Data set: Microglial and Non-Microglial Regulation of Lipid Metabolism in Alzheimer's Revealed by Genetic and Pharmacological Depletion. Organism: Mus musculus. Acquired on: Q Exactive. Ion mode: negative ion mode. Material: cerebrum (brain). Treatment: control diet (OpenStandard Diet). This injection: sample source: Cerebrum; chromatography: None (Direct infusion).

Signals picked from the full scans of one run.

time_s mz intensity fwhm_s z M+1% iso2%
177 841.531 2.8e4 9 - - -
177 883.923 2.5e4 8 - - -
177 922.918 2.3e4 4 - - -
177 802.513 2.3e4 4 - - -
177 730.951 2.3e4 13 - - -
178 774.935 5.0e4 5 - - -
178 909.926 4.8e4 4 - - -
178 577.453 4.7e4 3 - - -
178 926.423 4.4e4 3 - - -
178 959.419 4.4e4 5 - - -
178 940.826 4.3e4 3 - - -
178 830.531 4.2e4 4 - - -
178 866.517 4.1e4 5 1 49 -
178 780.948 4.0e4 4 - - -
178 723.475 3.9e4 5 - - -
178 815.561 3.9e4 5 - - -
178 686.855 3.7e4 7 - - -
178 683.469 3.6e4 3 - - -
178 859.426 3.6e4 10 - - -
178 982.862 3.5e4 5 - - -
178 651.946 3.5e4 4 - - -
178 843.431 3.3e4 6 - - -
178 627.450 3.1e4 7 - - -
178 842.948 3.0e4 5 - - -
178 659.448 3.0e4 13 - - -
178 840.932 3.0e4 4 - - -
178 902.949 2.8e4 4 - - -
178 620.918 2.7e4 4 - - -
178 861.941 2.7e4 5 - - -
178 633.324 2.7e4 4 - - -
178 841.498 2.7e4 5 - - -
178 712.483 2.7e4 9 - - -
178 796.510 2.6e4 9 - - -
178 724.447 2.5e4 6 - - -
178 861.593 2.3e4 4 - - -
178 556.315 2.0e4 4 - - -
178 770.950 4.2e4 5 - - -
178 850.927 3.4e4 5 - - -
178 896.978 3.2e4 5 - - -
178 784.483 3.1e4 5 - - -
178 643.552 2.6e4 6 - - -
179 760.985 4.6e4 6 - - -
179 772.985 4.4e4 9 - - -
179 760.439 3.6e4 6 - - -
179 992.416 3.5e4 10 - - -
179 862.651 2.8e4 8 - - -
179 600.943 2.5e4 4 - - -
179 792.437 2.4e4 4 - - -
179 668.444 2.1e4 5 - - -
179 781.531 1.8e4 4 - - -
179 718.439 1.5e4 5 - - -
182 809.515 5.0e4 13 - - -
182 841.930 4.9e4 9 - - -
182 750.933 4.6e4 13 - - -
182 655.440 4.3e4 13 - - -
182 983.809 4.1e4 15 - - -
182 632.327 4.0e4 6 - - -
182 594.960 4.0e4 7 - - -
182 871.947 3.8e4 5 - - -
182 697.486 3.8e4 5 - - -
182 674.944 3.8e4 9 - - -
182 815.561 3.7e4 7 - - -
182 867.928 3.5e4 5 - - -
182 917.924 3.5e4 4 - - -
182 840.932 3.4e4 3 - - -
182 779.560 3.3e4 10 - - -
182 721.518 3.3e4 6 - - -
182 950.920 3.2e4 5 - - -
182 836.576 3.1e4 9 - - -
182 819.515 2.9e4 10 - - -
182 830.589 2.9e4 13 - - -
182 561.216 2.7e4 12 - - -
182 759.475 2.7e4 8 - - -
182 886.937 2.5e4 4 - - -
182 777.560 2.0e4 9 - - -
182 986.930 4.8e4 6 - - -
182 747.476 4.6e4 4 - - -
182 723.977 4.3e4 11 - - -
182 907.924 3.9e4 6 - - -
182 573.326 3.8e4 4 - - -
182 661.544 3.4e4 10 - - -
182 857.928 3.3e4 10 - - -
182 673.392 2.2e4 14 - - -
182 806.930 2.1e4 7 - - -
182 875.428 1.8e4 5 - - -
183 681.471 5.0e4 6 - - -
183 797.530 5.0e4 6 1 69 -
183 886.603 4.9e4 7 - - -
183 744.552 4.8e4 4 - - -
183 840.527 4.8e4 7 - - -
183 575.442 4.7e4 7 - - -
183 842.587 4.6e4 7 - - -
183 557.331 4.6e4 7 1 52 -
183 586.494 4.4e4 5 - - -
183 723.261 4.2e4 7 - - -
183 699.493 4.1e4 6 - - -
183 721.500 4.1e4 4 - - -
183 765.524 4.0e4 4 - - -
183 765.565 3.9e4 7 - - -
183 727.001 3.9e4 4 2 141 -
183 892.615 3.8e4 4 - - -
183 700.524 3.8e4 4 - - -
183 794.566 3.6e4 5 - - -
183 784.985 3.6e4 5 - - -
183 752.846 3.6e4 7 - - -
183 858.468 3.6e4 8 - - -
183 850.521 3.6e4 8 - - -
183 593.285 3.5e4 10 - - -
183 876.620 3.5e4 9 - - -
183 844.640 3.5e4 12 - - -
183 826.512 3.4e4 8 - - -
183 716.520 3.4e4 7 - - -
183 765.307 3.3e4 7 - - -
183 993.924 3.3e4 9 - - -
183 854.494 3.2e4 7 - - -
183 844.604 3.0e4 7 3 172 -
183 861.546 3.0e4 9 - - -
183 626.443 3.0e4 3 - - -
183 900.923 2.9e4 10 - - -
183 892.484 2.8e4 2 - - -
183 553.184 2.7e4 6 - - -
183 918.944 2.6e4 9 - - -
183 942.422 2.6e4 5 - - -
183 856.507 2.5e4 7 - - -
183 922.918 2.5e4 8 - - -
183 567.460 2.4e4 13 - - -
183 630.375 2.3e4 8 - - -
183 821.543 2.3e4 8 - - -
183 964.864 2.3e4 12 - - -
183 846.526 2.2e4 8 - - -
183 779.576 2.2e4 6 - - -
183 658.443 1.9e4 4 - - -
183 934.939 4.9e4 4 - - -
183 876.427 4.9e4 6 - - -
183 711.364 4.9e4 12 - - -
183 713.491 4.6e4 6 - - -
183 725.993 4.3e4 7 - - -
183 806.528 4.2e4 5 - - -
183 728.557 4.0e4 8 - - -
183 796.985 3.8e4 7 - - -
183 641.424 3.8e4 13 - - -
183 613.300 3.8e4 9 - - -
183 613.393 3.8e4 6 - - -
183 948.858 3.8e4 16 - - -
183 650.401 3.7e4 7 - - -
183 909.423 3.6e4 4 - - -
183 821.853 3.5e4 13 - - -
183 984.812 3.3e4 8 - - -
183 795.514 3.2e4 9 - - -
183 691.525 3.1e4 7 - - -
183 581.512 3.0e4 15 - - -
183 649.277 2.9e4 8 - - -
183 752.011 2.8e4 15 - - -
183 783.929 2.8e4 10 - - -
183 867.519 2.8e4 5 - - -
183 615.336 2.6e4 10 - - -
183 670.957 2.4e4 15 - - -
183 640.344 2.2e4 6 - - -
185 751.503 4.4e4 6 - - -
185 787.852 3.2e4 11 - - -
185 633.323 2.2e4 4 - - -
185 802.956 2.1e4 22 - - -
185 973.835 2.0e4 6 - - -
185 678.906 1.9e4 2 - - -
185 902.950 2.8e4 8 - - -
185 940.924 2.5e4 19 - - -
185 861.942 2.3e4 12 - - -
185 807.930 2.2e4 6 - - -
185 809.429 1.9e4 3 - - -
185 667.512 1.7e4 4 - - -
185 874.954 1.1e4 4 - - -
186 883.924 2.0e4 7 - - -
186 734.939 3.4e4 4 - - -
186 785.550 3.3e4 4 - - -
186 976.781 2.7e4 5 - - -
186 892.945 2.7e4 7 - - -
186 749.407 2.5e4 5 - - -
186 797.546 2.1e4 8 - - -
186 736.438 2.0e4 14 - - -
186 854.588 1.9e4 5 - - -
186 943.424 1.9e4 7 - - -
186 970.840 1.8e4 4 - - -
188 856.506 1.2e4 4 - - -
188 613.278 1.7e4 3 - - -
189 782.494 2.3e4 12 - - -
189 635.448 1.6e4 5 - - -
189 585.471 1.5e4 3 - - -
189 925.425 1.2e4 4 - - -
189 575.268 1.2e4 3 - - -
189 677.446 1.1e4 5 - - -
190 908.940 1.1e4 4 - - -
191 552.191 9.9e3 6 - - -
191 792.951 1.1e4 3 - - -
192 730.951 1.6e4 4 - - -
192 768.437 1.3e4 5 - - -
192 640.344 1.3e4 3 - - -
193 727.507 4.6e4 3 - - -
193 770.526 3.5e4 4 - - -
193 887.607 3.4e4 5 - - -
193 850.521 3.2e4 6 - - -
193 959.921 2.4e4 5 - - -
193 892.615 2.2e4 3 - - -
193 559.455 2.0e4 4 - - -
193 585.451 2.0e4 12 - - -
193 734.969 1.9e4 3 - - -
193 740.382 1.9e4 8 - - -
193 973.834 1.8e4 4 - - -
193 961.936 1.8e4 9 - - -
193 806.930 1.7e4 12 - - -
193 792.438 1.7e4 12 - - -
193 812.578 1.5e4 8 - - -
194 720.515 4.7e4 3 - - -
194 879.604 3.1e4 4 - - -
194 609.286 2.9e4 7 - - -
194 581.273 2.0e4 8 - - -
194 633.323 1.7e4 12 - - -
194 733.933 1.3e4 3 - - -
195 585.326 1.2e4 3 - - -
195 852.953 1.4e4 8 - - -
196 800.930 4.7e4 6 - - -
196 726.499 4.6e4 4 - - -
196 739.506 4.4e4 4 - - -
196 773.993 4.3e4 5 - - -
196 750.933 4.0e4 8 - - -
196 723.475 3.8e4 7 2 59 -
196 784.483 3.2e4 9 - - -
196 920.940 3.0e4 8 - - -
196 678.463 2.7e4 23 - - -
196 954.838 2.7e4 7 - - -
196 656.941 2.6e4 5 - - -
196 692.444 2.6e4 9 - - -
196 674.946 2.6e4 7 - - -
196 817.533 2.3e4 6 - - -
196 866.501 2.2e4 14 - - -
196 668.444 2.1e4 7 - - -
196 640.344 2.0e4 11 - - -
196 826.557 1.9e4 10 - - -
196 803.560 1.9e4 4 - - -
196 820.947 1.8e4 7 - - -
196 986.781 1.8e4 7 - - -
196 595.492 1.7e4 9 - - -
196 843.431 2.9e4 16 - - -
196 635.447 2.2e4 4 - - -
196 983.915 2.1e4 4 - - -
196 984.815 1.4e4 3 - - -
197 742.441 2.4e4 7 - - -
197 952.946 2.0e4 12 - - -
197 760.985 4.4e4 5 2 138 -
197 724.985 4.3e4 5 2 120 -
197 664.346 4.1e4 4 - - -
197 806.543 4.0e4 8 - - -
197 728.009 3.8e4 7 - - -
197 640.946 3.6e4 5 - - -
197 713.492 2.9e4 6 - - -
197 586.494 2.9e4 8 - - -
197 866.516 2.9e4 2 1 53 -
197 798.534 2.9e4 5 - - -
197 819.514 2.7e4 6 - - -
197 834.618 2.6e4 8 - - -
197 807.930 2.4e4 7 - - -
197 836.576 2.3e4 3 - - -
197 678.401 2.2e4 7 - - -
197 834.565 2.1e4 8 - - -
197 950.920 2.0e4 5 - - -
197 823.578 1.9e4 2 - - -
197 794.567 1.7e4 9 - - -
197 862.556 1.7e4 6 - - -
197 949.525 1.6e4 5 - - -
198 627.450 3.0e4 5 - - -
198 581.513 1.6e4 4 - - -
198 975.421 1.6e4 8 - - -
199 792.951 1.4e4 14 - - -
200 559.455 1.3e4 6 - - -
201 891.927 3.4e4 3 - - -
201 567.460 1.6e4 3 - - -
201 617.315 1.2e4 4 - - -
201 785.550 1.7e4 10 - - -
201 689.386 1.6e4 4 - - -
202 769.532 4.0e4 5 - - -
202 581.273 2.4e4 4 - - -
202 863.608 2.3e4 4 - - -
202 807.547 1.9e4 4 - - -
202 834.564 1.8e4 6 - - -
202 713.993 1.7e4 3 - - -
202 618.446 1.6e4 24 - - -
202 777.561 1.5e4 4 - - -
202 855.499 1.3e4 10 - - -
203 724.985 3.9e4 3 - - -
203 748.985 3.8e4 4 - - -
203 850.520 2.7e4 3 - - -
203 768.954 1.9e4 8 - - -
203 973.834 1.8e4 14 - - -
203 734.969 1.6e4 4 - - -
203 867.520 1.5e4 3 - - -
203 721.519 1.4e4 5 - - -
203 795.515 1.4e4 2 - - -
203 796.510 1.4e4 10 - - -
204 783.929 1.9e4 10 - - -
204 892.426 1.7e4 11 - - -
204 743.456 1.4e4 7 - - -
204 970.840 1.4e4 5 - - -
204 730.950 1.4e4 9 - - -
204 595.913 1.3e4 4 - - -
204 800.930 3.4e4 3 - - -
204 909.926 2.7e4 6 - - -
204 833.927 2.4e4 3 - - -
204 883.924 2.4e4 5 - - -
204 718.440 2.0e4 2 - - -
204 625.952 1.9e4 20 - - -
204 892.945 1.5e4 8 - - -
204 740.382 1.5e4 6 - - -
204 558.333 1.3e4 8 - - -
204 668.960 8.3e3 4 - - -
205 567.460 1.6e4 8 - - -
205 925.426 1.3e4 4 - - -
205 856.506 1.2e4 4 - - -
207 749.408 1.3e4 6 - - -
208 812.540 3.3e4 3 - - -
208 692.444 2.5e4 3 - - -
208 642.447 2.4e4 3 - - -
208 950.920 2.2e4 4 - - -
208 668.444 1.8e4 7 - - -
208 880.942 1.4e4 5 - - -
208 581.512 1.4e4 6 - - -
208 578.912 1.4e4 5 - - -
208 613.300 1.3e4 5 - - -
208 588.953 1.1e4 5 - - -
209 728.902 1.6e4 8 - - -
210 907.924 3.2e4 6 - - -
210 806.528 2.0e4 20 - - -
210 943.425 1.9e4 10 - - -
210 704.958 1.8e4 9 - - -
210 842.948 1.6e4 7 - - -
210 779.560 1.5e4 4 - - -
210 952.947 1.4e4 6 - - -
210 909.423 3.3e4 2 - - -
210 836.941 2.6e4 3 - - -
210 558.332 1.5e4 7 - - -
211 724.483 4.9e4 6 2 74 -
211 879.603 4.8e4 3 - - -
211 769.531 4.7e4 3 - - -
211 806.543 4.7e4 3 - - -
211 812.540 4.6e4 3 - - -
211 735.476 4.6e4 5 - - -
211 840.527 4.6e4 3 - - -
211 886.603 4.4e4 3 1 54 -
211 797.529 4.3e4 3 - - -
211 600.510 4.2e4 3 - - -
211 727.507 4.1e4 3 2 91 -
211 802.557 4.0e4 3 - - -
211 974.917 3.9e4 3 - - -
211 747.476 3.4e4 3 2 108 -
211 780.528 2.8e4 3 - - -
211 892.530 2.8e4 6 - - -
211 834.618 2.6e4 3 - - -
211 586.494 2.6e4 2 - - -
211 749.530 2.5e4 3 - - -
211 678.402 2.5e4 5 2 58 -
211 725.993 2.5e4 3 - - -
211 797.546 2.1e4 17 - - -
211 765.307 2.0e4 6 - - -
211 822.524 2.0e4 12 - - -
211 844.604 2.0e4 9 - - -
211 841.498 1.9e4 6 - - -
211 566.951 1.8e4 31 - - -
211 834.562 1.8e4 12 - - -
211 736.390 1.6e4 4 - - -
211 969.943 1.5e4 4 - - -
213 560.959 2.2e4 10 - - -
213 574.293 1.8e4 3 - - -
213 892.945 1.6e4 10 - - -
213 576.457 9.1e3 4 - - -
213 736.484 4.7e4 3 2 85 -
213 862.605 4.6e4 2 1 57 -
213 761.993 4.4e4 2 - - -
213 806.543 4.3e4 2 - - -
213 735.476 4.2e4 2 - - -
213 751.000 4.0e4 2 - - -
213 773.530 3.9e4 3 - - -
213 620.417 3.9e4 2 - - -
213 700.936 3.8e4 10 - - -
213 600.510 3.7e4 2 - - -
213 812.541 3.7e4 2 - - -
213 773.993 3.3e4 3 - - -
213 575.442 3.2e4 2 - - -
213 822.575 3.2e4 3 - - -
213 626.443 3.2e4 3 - - -
213 809.549 2.9e4 2 - - -
213 909.422 2.7e4 3 - - -
213 792.542 2.4e4 4 - - -
213 784.935 2.4e4 4 - - -
213 760.439 2.3e4 4 - - -
213 815.561 2.3e4 10 - - -
213 634.335 2.1e4 3 - - -
213 744.552 2.0e4 6 - - -
213 770.503 1.9e4 4 - - -
213 742.441 1.9e4 3 - - -
213 595.492 1.8e4 10 - - -
213 827.454 1.7e4 10 - - -
213 892.426 1.7e4 3 - - -
